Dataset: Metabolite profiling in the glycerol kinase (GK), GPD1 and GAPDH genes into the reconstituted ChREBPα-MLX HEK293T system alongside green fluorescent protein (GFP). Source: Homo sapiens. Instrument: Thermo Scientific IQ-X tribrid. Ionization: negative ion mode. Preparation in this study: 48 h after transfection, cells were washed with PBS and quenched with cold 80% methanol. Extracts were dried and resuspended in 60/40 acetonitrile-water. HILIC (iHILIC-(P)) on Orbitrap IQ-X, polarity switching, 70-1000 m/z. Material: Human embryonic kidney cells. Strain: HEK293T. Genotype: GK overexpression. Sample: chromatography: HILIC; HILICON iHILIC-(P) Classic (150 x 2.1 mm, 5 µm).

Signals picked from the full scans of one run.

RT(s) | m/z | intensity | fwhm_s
153 | 72.993 | 4.4e4 | 16
153 | 339.088 | 1.7e4 | 20
153 | 162.029 | 1.5e4 | 17
154 | 115.044 | 1.8e4 | 16
156 | 191.082 | 1.3e5 | 17
156 | 411.144 | 3.2e4 | 20
156 | 229.072 | 3.1e4 | 8
156 | 163.061 | 2.7e4 | 45
156 | 96.977 | 2.7e4 | 11
156 | 94.983 | 2.2e4 | 39
156 | 192.041 | 1.6e4 | 22
156 | 257.078 | 1.5e4 | 16
157 | 143.071 | 1.8e5 | 20
157 | 133.050 | 1.2e5 | 22
157 | 241.083 | 7.5e4 | 14
157 | 166.051 | 6.5e4 | 11
157 | 125.036 | 6.4e4 | 16
157 | 277.059 | 2.7e4 | 13
157 | 187.109 | 2.6e4 | 23
157 | 170.997 | 2.5e4 | 36
157 | 207.087 | 2.5e4 | 19
157 | 179.035 | 2.5e4 | 20
161 | 129.023 | 8.0e4 | 9
161 | 129.022 | 5.7e4 | 9
162 | 163.097 | 2.7e4 | 12
164 | 357.061 | 1.3e5 | 8
164 | 178.027 | 1.2e5 | 8
164 | 217.119 | 2.6e4 | 16
164 | 229.144 | 1.7e4 | 16
165 | 120.996 | 6.1e4 | 20
167 | 144.030 | 1.6e5 | 20
167 | 132.012 | 1.5e5 | 22
167 | 215.067 | 1.1e5 | 23
167 | 175.061 | 1.1e5 | 23
167 | 201.088 | 6.4e4 | 17
167 | 186.077 | 5.4e4 | 20
167 | 100.004 | 4.8e4 | 33
167 | 171.077 | 3.8e4 | 17
167 | 254.080 | 3.6e4 | 12
167 | 191.092 | 3.6e4 | 19
167 | 272.125 | 2.5e4 | 11
167 | 318.028 | 2.2e4 | 18
167 | 130.054 | 2.0e4 | 14
167 | 193.072 | 1.9e4 | 23
167 | 130.055 | 1.8e4 | 14
167 | 231.044 | 1.5e4 | 22
167 | 202.072 | 1.4e4 | 33
167 | 172.098 | 1.4e4 | 14
168 | 218.115 | 6.3e4 | 14
168 | 71.014 | 6.1e4 | 9
168 | 148.007 | 5.4e4 | 14
168 | 218.093 | 4.8e4 | 12
168 | 147.066 | 3.9e4 | 15
168 | 166.026 | 1.4e4 | 14
170 | 150.056 | 1.9e5 | 11
170 | 437.214 | 1.9e5 | 12
170 | 146.082 | 8.9e4 | 14
170 | 345.126 | 6.3e4 | 8
170 | 445.199 | 5.2e4 | 14
170 | 395.163 | 5.0e4 | 8
170 | 240.085 | 3.3e4 | 18
170 | 180.033 | 2.8e4 | 23
170 | 475.170 | 2.2e4 | 12
170 | 344.130 | 1.8e4 | 8
170 | 244.100 | 1.8e4 | 18
170 | 130.033 | 1.6e4 | 17
170 | 459.196 | 1.5e4 | 11
170 | 394.166 | 1.5e4 | 8
170 | 224.067 | 1.4e4 | 20
171 | 218.113 | 6.2e4 | 14
171 | 256.059 | 4.6e4 | 25
171 | 218.091 | 3.9e4 | 17
171 | 88.042 | 2.4e4 | 14
171 | 88.043 | 2.3e4 | 17
171 | 152.071 | 2.3e4 | 11
171 | 168.073 | 2.2e4 | 8
171 | 168.070 | 2.0e4 | 11
171 | 138.056 | 1.8e4 | 12
171 | 122.061 | 1.7e4 | 11
173 | 319.055 | 2.9e4 | 23
174 | 103.040 | 1.5e5 | 9
174 | 218.108 | 1.0e5 | 15
174 | 322.077 | 8.3e4 | 17
174 | 196.028 | 8.1e4 | 11
174 | 91.030 | 7.8e4 | 8
174 | 146.966 | 6.5e4 | 12
174 | 346.015 | 4.9e4 | 8
174 | 102.056 | 4.8e4 | 15
174 | 409.128 | 4.2e4 | 15
174 | 266.084 | 4.0e4 | 9
174 | 96.977 | 3.3e4 | 20
174 | 303.081 | 2.6e4 | 17
174 | 321.080 | 2.5e4 | 15
174 | 468.198 | 2.4e4 | 21
174 | 155.035 | 1.9e4 | 11
174 | 215.837 | 1.5e4 | 9
174 | 409.182 | 1.4e4 | 8
174 | 96.985 | 1.3e4 | 50
176 | 89.023 | 1.0e5 | 6
176 | 162.940 | 3.0e4 | 14
176 | 316.739 | 2.1e4 | 11
176 | 165.042 | 2.1e4 | 11
176 | 231.068 | 1.3e4 | 20
187 | 227.067 | 8.7e4 | 11
188 | 263.044 | 2.0e4 | 11
191 | 111.020 | 1.5e5 | 9
191 | 89.015 | 2.5e4 | 13
191 | 281.089 | 1.6e4 | 12
191 | 89.017 | 1.6e4 | 19
191 | 89.043 | 1.5e4 | 12
194 | 186.053 | 1.5e4 | 18
196 | 187.054 | 2.2e4 | 19
197 | 257.078 | 2.1e4 | 13
201 | 114.024 | 1.7e4 | 51
203 | 101.061 | 6.7e4 | 19
203 | 89.018 | 6.2e4 | 12
204 | 315.124 | 4.1e4 | 35
207 | 475.169 | 3.4e4 | 29
209 | 316.120 | 1.4e5 | 40
209 | 437.213 | 1.1e5 | 28
209 | 71.014 | 1.0e5 | 24
209 | 189.046 | 8.3e4 | 48
209 | 434.214 | 3.7e4 | 25
209 | 459.195 | 2.5e4 | 26
209 | 186.049 | 2.3e4 | 33
210 | 89.043 | 1.4e4 | 23
212 | 187.055 | 1.8e4 | 12
213 | 89.033 | 6.8e4 | 32
213 | 249.063 | 2.7e4 | 10
215 | 187.049 | 1.1e5 | 47
215 | 212.007 | 7.8e4 | 7
215 | 115.021 | 6.7e4 | 54
215 | 250.995 | 3.9e4 | 10
215 | 422.112 | 2.5e4 | 16
215 | 317.124 | 1.9e4 | 37
215 | 279.068 | 1.8e4 | 58
215 | 431.164 | 1.4e4 | 19
216 | 89.015 | 5.4e4 | 20
216 | 447.138 | 1.9e4 | 18
216 | 287.093 | 1.6e4 | 60
216 | 346.090 | 1.4e4 | 22
218 | 288.089 | 6.3e4 | 59
220 | 71.014 | 1.3e5 | 13
220 | 188.049 | 1.3e4 | 53
223 | 222.011 | 2.6e4 | 29
223 | 255.088 | 2.3e4 | 13
226 | 89.035 | 2.9e4 | 34
226 | 89.043 | 1.4e4 | 25
229 | 187.046 | 9.8e4 | 16
229 | 187.052 | 4.8e4 | 9
229 | 169.062 | 3.9e4 | 20
229 | 270.975 | 2.8e4 | 16
229 | 300.112 | 2.2e4 | 23
229 | 188.921 | 1.4e4 | 29
229 | 342.833 | 1.3e4 | 35
231 | 89.247 | 4.3e4 | 34
231 | 298.989 | 3.6e4 | 29
231 | 88.802 | 3.6e4 | 34
231 | 186.923 | 3.0e4 | 22
231 | 217.012 | 2.2e4 | 15
231 | 201.038 | 2.0e4 | 17
231 | 925.742 | 1.6e4 | 50
232 | 187.050 | 1.2e5 | 13
232 | 186.049 | 2.2e4 | 9
233 | 74.025 | 1.7e5 | 6
233 | 116.035 | 1.7e5 | 6
233 | 258.079 | 1.5e5 | 7
233 | 452.170 | 1.2e5 | 6
233 | 172.061 | 1.1e5 | 6
233 | 231.068 | 7.3e4 | 4
233 | 189.077 | 7.3e4 | 4
233 | 144.066 | 5.9e4 | 6
233 | 89.033 | 5.6e4 | 9
233 | 144.030 | 5.1e4 | 4
233 | 316.086 | 4.7e4 | 4
233 | 130.051 | 4.5e4 | 10
233 | 212.007 | 4.5e4 | 10
233 | 305.117 | 3.8e4 | 6
233 | 216.087 | 3.6e4 | 9
233 | 163.061 | 3.2e4 | 6
233 | 164.035 | 3.1e4 | 4
233 | 259.119 | 2.9e4 | 6
233 | 287.106 | 2.1e4 | 6
233 | 178.018 | 1.4e4 | 12
235 | 217.052 | 1.9e5 | 6
235 | 288.120 | 6.9e4 | 6
235 | 87.045 | 6.8e4 | 6
235 | 344.146 | 5.8e4 | 7
235 | 215.129 | 5.4e4 | 6
235 | 139.051 | 4.8e4 | 4
235 | 244.063 | 3.8e4 | 4
235 | 117.056 | 2.3e4 | 10
235 | 203.092 | 2.1e4 | 6
235 | 244.130 | 1.9e4 | 9
235 | 107.061 | 1.6e4 | 6
235 | 176.038 | 1.5e4 | 4
236 | 162.023 | 1.3e5 | 6
236 | 134.047 | 9.0e4 | 14
236 | 76.970 | 7.6e4 | 15
236 | 293.099 | 6.6e4 | 4
236 | 331.055 | 5.0e4 | 4
236 | 315.081 | 3.5e4 | 4
236 | 184.002 | 3.2e4 | 7
236 | 112.040 | 3.1e4 | 24
236 | 187.072 | 2.2e4 | 9
236 | 327.167 | 1.9e4 | 10
236 | 357.133 | 1.7e4 | 6
236 | 147.043 | 1.7e4 | 4
236 | 99.009 | 1.7e4 | 4
236 | 168.028 | 1.5e4 | 4
236 | 161.009 | 1.5e4 | 6
236 | 300.120 | 1.4e4 | 6
238 | 217.083 | 1.8e5 | 7
238 | 235.039 | 1.2e5 | 8
238 | 131.010 | 5.6e4 | 6
238 | 420.198 | 5.1e4 | 11
238 | 189.057 | 2.7e4 | 8
239 | 155.010 | 1.7e5 | 8
239 | 111.020 | 1.4e5 | 9
239 | 206.082 | 8.0e4 | 9
239 | 282.134 | 4.4e4 | 9
239 | 255.233 | 4.1e4 | 87
239 | 257.066 | 2.2e4 | 9
239 | 318.130 | 2.0e4 | 9
239 | 193.071 | 1.8e4 | 9
239 | 91.040 | 1.8e4 | 11
241 | 175.061 | 1.3e5 | 15
241 | 229.083 | 1.1e5 | 8
241 | 266.103 | 6.8e4 | 9
241 | 251.059 | 2.7e4 | 9
241 | 159.066 | 1.7e4 | 12
241 | 185.057 | 1.7e4 | 16
241 | 239.140 | 1.6e4 | 17
242 | 116.017 | 3.4e4 | 9
242 | 343.097 | 2.2e4 | 9
242 | 160.007 | 1.7e4 | 9
242 | 194.906 | 1.6e4 | 11
242 | 96.977 | 1.4e4 | 12
244 | 292.140 | 1.8e5 | 8
244 | 172.098 | 6.6e4 | 11
244 | 185.082 | 4.5e4 | 9
244 | 309.112 | 3.8e4 | 9
244 | 116.959 | 3.2e4 | 18
244 | 145.014 | 3.1e4 | 9
244 | 452.123 | 1.4e4 | 6
244 | 172.958 | 1.3e4 | 12
246 | 274.075 | 2.6e4 | 9
246 | 401.046 | 1.3e4 | 6
246 | 295.807 | 1.3e4 | 39
247 | 275.047 | 5.2e4 | 8
247 | 259.073 | 3.1e4 | 8
247 | 270.812 | 2.7e4 | 86
247 | 174.077 | 2.2e4 | 8
247 | 172.991 | 2.1e4 | 8
247 | 369.061 | 1.9e4 | 6
247 | 411.056 | 1.5e4 | 16
249 | 481.161 | 6.9e4 | 9
249 | 89.021 | 6.3e4 | 9
249 | 170.997 | 3.7e4 | 29
249 | 251.078 | 3.4e4 | 10
249 | 564.223 | 3.2e4 | 12
249 | 243.062 | 2.7e4 | 9
249 | 147.066 | 2.3e4 | 16
249 | 79.957 | 2.0e4 | 9
250 | 497.172 | 1.0e5 | 13
252 | 513.146 | 1.8e5 | 12
252 | 568.229 | 1.6e4 | 13
253 | 82.030 | 2.0e5 | 4
253 | 87.009 | 1.5e5 | 13
253 | 114.056 | 1.0e5 | 63
253 | 404.090 | 9.8e4 | 12
253 | 84.045 | 9.2e4 | 7
253 | 96.970 | 8.9e4 | 9
253 | 165.991 | 7.6e4 | 40
253 | 128.419 | 5.9e4 | 7
253 | 388.116 | 5.9e4 | 12
253 | 95.980 | 5.3e4 | 87
253 | 127.652 | 5.2e4 | 7
253 | 448.179 | 5.1e4 | 13
253 | 71.014 | 4.4e4 | 10
253 | 80.965 | 3.9e4 | 12
253 | 96.009 | 3.8e4 | 58
253 | 96.977 | 3.3e4 | 36
253 | 85.029 | 2.9e4 | 9
253 | 372.105 | 2.8e4 | 9
253 | 79.957 | 2.5e4 | 6
253 | 137.940 | 2.5e4 | 21
253 | 483.176 | 2.4e4 | 9
253 | 78.959 | 2.3e4 | 10
253 | 136.007 | 1.9e4 | 9
253 | 101.061 | 1.9e4 | 36
253 | 116.929 | 1.8e4 | 13
253 | 245.078 | 1.7e4 | 12
253 | 88.803 | 1.5e4 | 13
253 | 122.976 | 1.4e4 | 31
253 | 115.004 | 1.3e4 | 75
255 | 227.960 | 1.6e5 | 10
255 | 279.060 | 1.5e5 | 9
255 | 265.148 | 1.4e5 | 16
255 | 464.182 | 1.2e5 | 7
255 | 339.123 | 6.5e4 | 10
255 | 530.238 | 4.7e4 | 15
255 | 247.093 | 4.6e4 | 9
255 | 328.045 | 4.3e4 | 6
255 | 343.097 | 3.3e4 | 6
255 | 103.015 | 3.3e4 | 9
255 | 374.120 | 2.8e4 | 9
255 | 355.127 | 2.6e4 | 12
255 | 283.264 | 2.5e4 | 39
255 | 485.192 | 2.3e4 | 7
255 | 157.123 | 2.0e4 | 71
255 | 414.155 | 1.9e4 | 6
255 | 103.999 | 1.6e4 | 10
255 | 77.969 | 1.5e4 | 10
255 | 84.009 | 1.4e4 | 12
255 | 773.225 | 1.4e4 | 13
255 | 78.967 | 1.3e4 | 10
255 | 209.950 | 1.3e4 | 10
256 | 226.083 | 2.0e5 | 9
256 | 224.093 | 5.5e4 | 9
256 | 317.044 | 1.7e4 | 9
258 | 176.002 | 1.4e5 | 7
258 | 119.035 | 1.0e5 | 9
258 | 253.050 | 8.8e4 | 7
258 | 150.017 | 6.7e4 | 37
258 | 128.023 | 3.1e4 | 24
258 | 330.130 | 3.1e4 | 23
258 | 93.034 | 3.0e4 | 10
258 | 134.895 | 2.6e4 | 28
258 | 298.990 | 2.2e4 | 10
258 | 123.902 | 2.2e4 | 10
258 | 100.040 | 1.8e4 | 19
258 | 296.100 | 1.8e4 | 7
258 | 217.052 | 1.6e4 | 7
258 | 291.102 | 1.6e4 | 6
258 | 302.000 | 1.6e4 | 12
258 | 123.045 | 1.6e4 | 66
258 | 228.960 | 1.4e4 | 12
259 | 208.028 | 4.8e4 | 7
259 | 560.212 | 4.6e4 | 9
259 | 173.082 | 4.4e4 | 7
259 | 202.108 | 1.6e4 | 21
262 | 189.040 | 1.8e5 | 15
262 | 435.173 | 2.9e4 | 6
262 | 493.137 | 2.7e4 | 9
262 | 360.071 | 2.2e4 | 7
262 | 540.204 | 2.2e4 | 6
262 | 384.081 | 1.7e4 | 7
262 | 250.108 | 1.6e4 | 7
262 | 173.093 | 1.5e4 | 9
262 | 129.019 | 1.4e4 | 30
263 | 199.072 | 7.6e4 | 9
263 | 196.073 | 3.5e4 | 9
263 | 218.080 | 2.1e4 | 10
265 | 84.045 | 1.1e5 | 6
265 | 75.009 | 8.4e4 | 9
265 | 244.063 | 7.7e4 | 7
265 | 230.048 | 4.7e4 | 7
265 | 313.044 | 3.3e4 | 9
265 | 422.100 | 2.8e4 | 7
265 | 297.070 | 2.7e4 | 9
265 | 243.067 | 2.0e4 | 7
265 | 245.971 | 1.4e4 | 7
265 | 406.126 | 1.3e4 | 10
266 | 301.085 | 1.0e5 | 7
266 | 72.045 | 8.0e4 | 7
266 | 300.088 | 2.6e4 | 7
268 | 173.057 | 5.3e4 | 9
268 | 135.066 | 1.9e4 | 9
269 | 304.084 | 6.8e4 | 7
269 | 193.071 | 4.8e4 | 9
269 | 72.009 | 3.8e4 | 6
269 | 201.113 | 2.6e4 | 10
269 | 303.088 | 2.0e4 | 9
269 | 144.103 | 1.9e4 | 10
269 | 321.109 | 1.3e4 | 7
271 | 192.066 | 6.3e4 | 9
271 | 227.970 | 5.7e4 | 19
271 | 225.972 | 5.6e4 | 21
271 | 692.321 | 5.1e4 | 12
271 | 73.029 | 4.1e4 | 12
271 | 165.069 | 3.5e4 | 9
271 | 307.084 | 2.4e4 | 6
271 | 113.024 | 2.0e4 | 12
272 | 273.958 | 7.3e4 | 7
272 | 271.960 | 7.2e4 | 9
272 | 139.051 | 6.0e4 | 7
272 | 185.057 | 4.4e4 | 7
272 | 186.045 | 2.9e4 | 7
272 | 247.063 | 2.5e4 | 10
274 | 297.009 | 1.9e5 | 19
274 | 268.996 | 4.8e4 | 7
274 | 266.998 | 4.7e4 | 6
274 | 140.919 | 4.3e4 | 16
274 | 283.068 | 2.8e4 | 9
275 | 142.917 | 4.8e4 | 16
275 | 207.961 | 1.8e4 | 15
275 | 180.842 | 1.4e4 | 13
277 | 209.959 | 2.0e4 | 12
278 | 113.061 | 1.7e4 | 9
